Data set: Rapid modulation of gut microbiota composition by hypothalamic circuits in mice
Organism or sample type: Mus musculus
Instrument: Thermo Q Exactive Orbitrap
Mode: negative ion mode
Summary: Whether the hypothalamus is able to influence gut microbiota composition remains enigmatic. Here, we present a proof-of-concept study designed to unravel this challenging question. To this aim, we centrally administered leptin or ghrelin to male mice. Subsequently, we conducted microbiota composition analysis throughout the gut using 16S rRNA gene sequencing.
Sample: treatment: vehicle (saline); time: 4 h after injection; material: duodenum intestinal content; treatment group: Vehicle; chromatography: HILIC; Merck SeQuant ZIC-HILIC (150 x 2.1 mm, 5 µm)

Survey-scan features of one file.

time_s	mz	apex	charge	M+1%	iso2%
696	112.9800	3.1e5	-	-	-
696	112.9943	2.4e5	-	-	-
696	238.9318	2.3e5	-	-	-
696	248.9469	2.2e5	-	-	-
696	186.0391	1.8e5	-	-	-
696	267.0984	1.8e5	-	-	-
696	194.9893	1.3e5	-	-	-
696	181.0387	7.9e4	-	-	-
696	172.9421	7.6e4	-	-	-
696	68.9939	7.1e4	-	-	-
696	265.9504	5.4e4	-	-	-
699	792.8618	7.2e5	-	-	-
699	135.0325	6.5e5	-	-	-
699	414.0432	5.5e5	-	-	-
699	622.8932	4.3e5	-	-	-
699	860.8510	4.3e5	-	-	-
699	127.0026	4.2e5	-	-	-
699	91.0277	4.2e5	-	-	-
699	532.0196	3.9e5	-	-	-
699	482.0300	3.1e5	-	-	-
699	398.9509	2.2e5	-	-	-
699	330.9634	2.1e5	-	-	-
699	170.9452	2.0e5	-	-	-
699	262.9757	2.0e5	-	-	-
699	62.2413	1.7e5	-	-	-
699	84.9912	1.4e5	-	-	-
699	250.9759	1.3e5	-	-	-
699	79.2388	1.1e5	-	-	-
699	90.9888	8.4e4	-	-	-
702	758.8691	2.9e5	-	-	-
702	466.9382	2.5e5	-	-	-
702	248.9716	2.4e5	-	-	-
702	333.9380	6.6e4	-	-	-
705	113.0180	1.4e5	-	-	-
708	349.0240	6.6e5	-	-	-
708	417.0111	3.5e5	-	-	-
708	391.0159	3.1e5	-	-	-
708	412.9981	1.2e5	-	-	-
712	323.0284	7.4e5	-	-	-
712	127.0526	1.9e5	-	-	-
715	90.9803	2.7e5	-	-	-
718	257.0756	1.3e5	-	-	-
718	266.0878	9.2e4	-	-	-
718	331.1624	4.9e4	-	-	-
718	78.9591	2.7e4	-	-	-
721	189.0137	7.7e5	-	-	-
721	113.0370	6.0e5	-	-	-
721	74.0249	4.2e5	-	-	-
721	216.0242	3.1e5	-	-	-
721	193.0361	2.5e5	-	-	-
721	114.0209	2.0e5	-	-	-
721	226.0394	1.8e5	-	-	-
721	344.1573	8.6e4	-	-	-
721	77.0287	7.3e4	-	-	-
721	72.0091	5.8e4	-	-	-
721	140.0366	4.7e4	-	-	-
725	465.2826	2.9e5	-	-	-
725	201.0888	2.3e5	-	-	-
725	283.0780	1.4e5	-	-	-
725	90.9824	1.3e5	-	-	-
725	229.0040	9.5e4	-	-	-
725	91.0224	7.2e4	-	-	-
725	459.2206	6.1e4	-	-	-
725	228.0994	4.2e4	-	-	-
725	194.1042	3.2e4	-	-	-
728	137.0418	7.7e5	-	-	-
728	131.0362	4.5e5	-	-	-
728	207.0451	4.2e5	-	-	-
728	71.0139	3.1e5	-	-	-
728	200.0185	2.1e5	-	-	-
728	212.0418	1.9e5	-	-	-
728	185.0230	1.6e5	-	-	-
728	113.0258	1.2e5	-	-	-
728	238.9943	1.1e5	-	-	-
728	217.0080	1.1e5	-	-	-
728	119.0362	7.4e4	-	-	-
728	239.0775	5.8e4	-	-	-
728	165.0315	2.4e4	-	-	-
731	361.1729	4.6e5	-	-	-
731	91.0280	3.3e5	-	-	-
731	221.9999	1.5e5	-	-	-
731	90.9932	1.2e5	-	-	-
731	124.0086	8.7e4	-	-	-
731	289.9867	8.1e4	-	-	-
731	432.2103	5.4e4	-	-	-
731	82.9546	5.2e4	-	-	-
731	126.9063	4.1e4	-	-	-
731	183.0555	2.5e4	-	-	-
731	172.0989	2.4e4	-	-	-
734	347.1573	3.0e5	-	-	-
734	182.9829	1.3e5	-	-	-
734	316.9481	1.1e5	-	-	-
734	92.0351	6.0e4	-	-	-
734	185.0131	5.2e4	-	-	-
734	475.2160	4.5e4	-	-	-
734	160.0626	4.3e4	-	-	-
734	210.0706	3.2e4	-	-	-
734	82.9466	3.2e4	-	-	-
734	127.9406	2.9e4	-	-	-
734	164.0476	2.7e4	-	-	-
